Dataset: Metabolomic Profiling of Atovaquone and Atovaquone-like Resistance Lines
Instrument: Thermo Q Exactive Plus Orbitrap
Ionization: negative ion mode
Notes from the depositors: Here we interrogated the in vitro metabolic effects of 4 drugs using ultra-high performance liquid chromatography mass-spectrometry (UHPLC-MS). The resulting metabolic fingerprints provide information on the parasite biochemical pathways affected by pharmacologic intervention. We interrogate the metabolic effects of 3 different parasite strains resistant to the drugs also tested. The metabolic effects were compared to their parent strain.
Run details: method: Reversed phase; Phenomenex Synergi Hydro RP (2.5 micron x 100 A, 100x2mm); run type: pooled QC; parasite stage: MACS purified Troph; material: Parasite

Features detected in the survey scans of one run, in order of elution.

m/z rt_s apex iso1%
191.073 161 1.3e5 -
272.114 161 1.1e5 17
415.146 161 9.5e4 -
278.043 162 1.5e5 13
338.056 163 1.9e5 13
344.073 163 1.4e5 -
316.105 168 1.1e5 -
338.087 168 1.1e5 18
288.108 168 1.1e5 12
215.140 169 1.2e5 15
375.024 169 1.0e5 -
293.020 170 3.2e5 9
92.025 170 2.6e5 -
233.008 170 1.2e5 -
192.990 170 9.6e4 -
299.037 170 2.7e5 10
136.028 170 2.4e5 7
274.949 170 2.1e5 -
375.055 170 1.4e5 12
217.083 171 3.4e5 10
271.070 171 1.5e5 -
347.072 172 2.4e5 11
233.078 173 5.3e5 9
260.089 173 3.1e5 11
288.977 173 1.5e5 12
287.020 173 9.4e4 -
271.055 174 3.3e5 8
293.037 174 1.2e5 -
181.072 175 1.4e5 -
134.047 177 4.9e5 5
460.180 177 1.2e5 17
335.090 177 1.1e5 13
246.073 179 3.7e5 8
225.017 179 3.5e5 6
214.988 179 2.4e5 -
285.070 179 1.3e5 12
301.065 183 1.3e5 11
223.020 185 7.2e5 -
207.967 185 5.0e5 -
291.989 185 4.1e5 -
130.944 185 3.9e5 -
169.048 185 2.8e5 9
198.932 185 2.0e5 -
118.927 185 2.0e5 -
202.987 185 1.4e5 -
143.021 185 1.0e5 -
299.006 186 5.2e5 -
232.975 186 5.0e5 -
96.970 186 3.9e5 -
155.071 186 1.3e5 -
381.009 186 1.1e5 -
305.023 187 1.8e5 11
274.918 187 1.1e5 -
234.976 188 4.5e5 -
156.103 188 3.0e5 -
127.001 188 2.4e5 -
236.971 188 1.8e5 -
203.973 188 1.7e5 -
178.973 188 1.3e5 -
201.025 188 1.1e5 -
263.994 191 4.6e5 -
412.220 191 4.1e5 21
395.191 192 1.7e5 16
201.124 193 2.6e5 9
247.093 193 9.5e4 -
336.119 194 1.4e5 13
375.152 195 1.1e5 -
181.010 195 1.8e5 -
260.089 195 1.2e5 -
201.957 196 1.8e5 -
191.073 197 1.1e5 -
250.031 198 4.5e5 8
326.017 198 1.7e5 -
204.004 198 9.2e4 -
359.045 198 1.2e5 12
244.014 199 5.8e5 10
353.028 199 2.2e5 8
266.005 199 1.3e5 -
285.964 200 3.3e5 6
159.939 200 2.7e5 -
258.978 200 1.6e5 -
129.039 200 1.2e5 -
146.077 200 9.6e4 -
337.063 200 7.1e5 -
331.046 201 6.2e5 -
484.116 201 2.9e5 -
130.944 202 3.3e5 -
146.009 202 1.0e5 -
146.027 202 6.4e5 -
146.023 202 2.9e5 -
331.055 202 2.8e5 -
100.934 202 2.8e5 -
146.020 202 1.3e5 -
114.934 203 3.9e5 -
146.014 203 3.1e5 -
515.045 203 2.3e5 -
233.078 203 1.9e5 -
118.927 203 1.8e5 -
349.019 203 1.4e5 14
146.028 204 5.6e5 -
412.134 204 3.8e5 16
300.120 204 3.0e5 13
146.081 204 2.3e5 -
146.011 204 2.1e5 -
500.081 204 1.6e5 25
246.974 204 1.5e5 -
227.960 204 1.1e5 -
146.023 204 3.8e5 -
145.795 204 3.8e5 -
146.296 204 1.7e5 -
478.099 205 4.0e5 21
146.009 205 2.3e5 -
146.072 205 2.0e5 -
146.071 205 1.4e5 -
146.014 206 5.7e5 -
246.971 206 3.0e5 -
493.063 206 2.8e5 -
347.018 206 2.0e5 -
146.068 206 5.4e5 -
146.024 206 5.4e5 10
146.077 206 4.1e5 9
146.298 206 1.6e5 -
660.731 206 1.2e5 -
734.258 207 2.2e5 28
734.760 207 9.3e4 64
384.141 208 1.6e5 -
129.019 208 1.6e5 -
243.976 208 1.3e5 -
202.981 208 1.1e5 -
244.022 209 4.1e5 8
149.053 209 1.6e5 -
237.088 209 2.3e5 -
215.960 209 1.5e5 -
587.205 209 1.2e5 -
146.014 210 5.1e5 -
88.048 210 4.0e5 -
146.010 210 2.5e5 -
146.082 210 2.2e5 -
401.169 210 1.1e5 -
146.010 211 2.1e5 -
146.083 211 1.6e5 -
184.971 211 1.5e5 -
254.116 212 5.0e5 -
213.053 212 4.5e5 10
231.087 212 4.4e5 11
230.080 212 3.6e5 -
185.093 212 2.6e5 11
118.927 212 2.4e5 -
146.095 212 1.9e5 -
146.028 212 6.8e5 -
376.136 212 1.1e5 -
146.023 213 3.3e5 -
146.014 213 3.0e5 -
100.934 213 2.7e5 -
561.136 213 1.9e5 -
429.047 213 1.6e5 17
481.155 215 4.3e5 17
168.028 215 2.6e5 -
459.173 215 1.8e5 23
329.008 216 4.6e5 7
567.153 217 1.3e5 -
420.100 218 9.8e4 -
160.935 219 6.4e5 -
168.028 219 6.3e5 7
244.014 220 5.0e5 10
285.964 220 2.2e5 13
258.978 220 1.5e5 9
353.028 220 1.2e5 -
203.067 220 1.1e5 -
311.086 220 2.6e5 -
274.104 220 2.5e5 -
551.208 222 1.1e5 25
482.098 223 1.0e5 17
404.155 224 4.2e5 17
217.083 224 1.6e5 9
326.017 224 1.3e5 10
314.136 226 1.1e5 -
289.115 228 2.3e5 11
250.031 229 3.2e5 8
373.209 229 1.9e5 18
191.073 229 9.7e4 -
130.087 230 2.3e5 -
296.136 231 2.7e5 13
140.012 232 1.7e5 -
152.064 232 1.1e5 -
242.080 235 9.9e4 -
156.991 239 2.0e5 -
219.077 239 2.3e5 10
232.975 242 4.9e5 -
236.971 242 1.7e5 -
198.932 242 1.7e5 -
202.987 242 1.6e5 -
263.994 242 4.3e5 8
274.918 243 1.0e5 -
381.009 243 9.4e4 -
223.020 245 5.8e5 -
142.020 245 4.6e5 -
127.001 245 2.6e5 -
169.048 245 2.4e5 -
203.973 245 1.5e5 -
178.973 245 1.3e5 -
201.025 245 1.1e5 -
299.006 246 4.6e5 -
234.976 246 4.6e5 -
181.010 246 1.8e5 -
305.023 246 1.4e5 10
341.147 246 7.0e5 14
276.084 248 2.6e5 10
250.093 249 1.5e5 10
431.178 252 1.9e5 19
312.001 252 1.6e5 10
229.998 254 5.0e5 7
236.015 254 3.9e5 7
219.044 254 1.8e5 -
301.065 254 1.4e5 -
251.989 255 1.2e5 -
309.032 257 3.1e5 11
132.014 257 2.5e5 -
304.984 257 2.0e5 -
324.997 257 1.4e5 -
230.007 257 1.7e5 -
245.971 257 9.6e4 -
363.036 258 1.4e5 -
436.052 260 4.5e5 -
143.976 260 4.2e5 3
136.037 260 2.5e5 -
133.027 260 2.3e5 -
119.017 260 1.5e5 -
92.047 260 1.5e5 -
447.079 260 1.4e5 -
125.965 260 1.1e5 14
236.966 260 9.8e4 -
232.955 260 9.2e4 -
265.068 260 6.2e5 -
270.078 260 1.4e5 -
303.023 260 1.3e5 11
442.069 261 4.2e5 14
451.017 261 1.3e5 23
230.007 262 1.7e5 -
132.015 262 2.3e5 -
472.998 262 1.4e5 12
317.979 263 7.2e5 -
160.935 263 6.6e5 -
271.948 263 4.8e5 -
133.027 263 2.2e5 -
322.990 263 1.5e5 -
441.063 263 1.3e5 -
458.034 263 1.2e5 25
132.016 263 1.1e5 -
132.011 263 1.0e5 -
318.987 263 1.0e5 -
132.014 264 2.0e5 -
303.015 264 1.5e5 -
132.046 265 1.3e5 -
132.019 265 1.2e5 -
132.042 265 1.2e5 -
132.047 266 9.3e4 -
393.109 269 3.5e5 -
322.089 269 3.4e5 11
366.053 269 9.5e4 -
141.056 269 9.2e4 -
344.071 271 3.0e5 -
154.014 273 1.2e5 -
379.111 273 1.2e5 14
288.977 273 2.1e5 6
127.051 273 1.0e5 -
287.020 274 1.7e5 9
293.037 277 1.4e5 11
254.116 277 2.1e5 -
366.215 281 1.2e5 17
228.063 283 3.2e5 -
268.055 284 2.4e5 -
134.047 288 1.4e5 -
118.927 289 1.8e5 -
228.049 289 9.1e4 -
96.970 290 4.3e5 -
231.098 291 2.1e5 9
384.098 299 1.6e5 17
185.057 303 4.5e5 9
141.092 303 2.9e5 -
225.049 303 2.5e5 8
129.092 303 1.3e5 -
219.062 303 9.6e4 -
360.116 304 2.5e5 13
255.060 316 4.3e5 8
128.035 316 1.6e5 -
331.046 316 9.5e4 -
198.041 318 1.2e5 8
260.089 320 4.3e5 10
183.005 327 1.0e5 -
169.048 327 2.5e5 -
236.971 327 2.1e5 -
198.932 327 1.8e5 -
203.973 327 1.8e5 -
299.006 329 5.9e5 9
381.009 329 1.2e5 12
274.918 329 1.2e5 -
345.997 329 1.1e5 9
223.020 333 6.8e5 -
211.010 333 5.3e5 -
305.023 333 1.9e5 10
220.996 333 9.6e4 -
312.081 335 1.6e5 10
143.108 338 1.7e5 -
251.071 338 1.6e5 9
218.140 339 6.2e5 -
207.967 339 6.0e5 -
157.123 339 3.3e5 -
127.001 339 3.0e5 -
171.139 339 1.7e5 -
247.983 339 1.0e5 -
101.061 339 1.0e5 -
245.034 339 9.6e4 -
165.040 340 1.3e5 -
505.161 341 3.0e5 22
148.061 341 2.7e5 -
294.071 343 1.2e5 15
569.103 346 3.0e5 -
487.100 346 2.4e5 12
323.015 349 3.5e5 -
438.236 349 1.4e5 21
280.020 349 1.9e5 -
295.141 352 1.5e5 14
652.179 353 1.5e5 31
337.026 355 1.5e5 10
256.119 355 1.3e5 15
284.030 355 9.2e4 -
260.059 356 7.3e5 10
322.061 356 5.7e5 14
147.045 356 4.5e5 9
329.151 356 4.0e5 18
303.989 356 2.1e5 6
222.030 356 2.0e5 -
191.073 356 1.5e5 -
232.059 356 1.5e5 12
115.076 356 1.2e5 -
427.118 356 1.2e5 28
397.046 356 1.1e5 14
433.136 356 1.1e5 19
165.069 356 1.1e5 15
338.033 356 9.4e4 15
328.078 357 2.6e5 12
201.957 357 1.8e5 6
262.048 357 1.3e5 10
404.064 357 1.2e5 19
272.054 358 4.9e5 -
382.112 358 1.0e5 -
274.104 360 4.1e5 11
447.062 360 1.5e5 13
165.040 362 1.4e5 -
307.984 365 1.5e5 9
353.040 365 1.1e5 12
277.054 365 5.0e5 -
294.976 365 1.2e5 11
167.997 366 1.2e5 -
157.012 366 1.0e5 -
105.019 369 2.6e5 -
487.252 369 1.4e5 18
149.045 369 1.2e5 -
336.087 370 9.5e4 -
269.075 372 1.6e5 10
349.077 374 2.8e5 11
119.035 376 1.3e5 -
543.021 381 1.7e5 17
544.978 382 1.5e5 16
549.038 383 1.4e5 13
563.023 383 9.9e4 15
209.963 391 1.3e5 -
241.012 391 1.3e5 -
282.084 393 3.9e5 11
174.113 395 1.2e5 -
202.987 395 2.0e5 -
221.983 395 1.4e5 -
233.964 395 1.1e5 -
143.021 395 9.6e4 -
135.045 396 1.4e5 -
236.106 396 9.6e4 -
176.093 396 9.5e4 -
291.989 398 6.3e5 -
263.994 398 5.5e5 -
234.976 398 5.1e5 -
142.020 398 4.7e5 -
313.102 398 1.4e5 14
351.079 402 1.1e5 -
201.025 402 1.4e5 -
158.119 403 4.5e5 -
251.974 403 1.6e5 -
269.075 404 7.2e5 -
218.006 404 2.8e5 -
345.062 404 1.3e5 -
367.052 407 1.8e5 10
260.976 408 1.8e5 -
101.024 408 1.2e5 -
164.957 408 1.2e5 -
298.931 409 1.1e5 -
211.001 409 4.8e5 -
254.959 410 7.3e5 5
336.887 410 1.4e5 -
210.910 410 1.0e5 -
134.047 410 9.6e4 -
